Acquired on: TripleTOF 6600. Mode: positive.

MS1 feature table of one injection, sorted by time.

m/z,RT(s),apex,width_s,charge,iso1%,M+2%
858.463,277,8.7e3,3,1,44,12
584.336,277,7.1e3,3,1,30,-
456.694,277,5.2e3,4,1,20,-
304.800,277,4.1e3,3,3,45,-
726.410,277,4.0e3,3,1,41,-
275.132,277,3.9e3,4,1,8,-
392.167,277,3.8e3,3,2,33,-
441.722,277,3.8e3,4,-,-,-
431.233,277,3.5e3,3,-,-,-
456.192,277,3.3e3,3,-,-,-
294.149,277,3.2e3,3,3,44,-
655.373,277,2.5e3,3,1,42,-
329.638,277,2.5e3,3,2,36,-
310.665,277,2.0e3,3,-,-,-
880.443,277,2.0e3,3,1,47,-
294.815,277,1.5e3,3,-,-,-
503.242,277,1.3e3,4,-,-,-
280.138,277,1.3e3,3,-,-,-
384.179,277,1.1e3,5,-,-,-
406.222,277,5.9e3,5,-,-,-
882.249,277,1.1e3,3,-,-,-
405.666,278,9.9e3,4,2,42,-
426.655,278,8.0e3,4,2,33,-
441.127,278,7.7e3,4,-,-,-
390.128,278,6.1e3,4,2,36,-
294.756,278,5.3e3,3,3,42,-
284.107,278,3.3e3,4,3,56,-
166.085,278,3.1e3,3,-,-,-
850.312,278,2.9e3,4,1,38,27
452.617,278,2.3e3,3,2,42,-
866.278,278,2.1e3,3,1,44,-
460.603,278,1.8e3,3,2,43,-
534.211,278,1.8e3,3,-,-,-
444.632,278,1.7e3,3,-,-,-
436.650,278,1.5e3,3,2,44,-
453.197,278,1.3e3,4,-,-,-
460.100,278,1.3e3,3,-,-,-
302.081,278,1.3e3,3,-,-,-
445.128,278,1.2e3,3,-,-,-
445.625,278,1.2e3,3,2,57,-
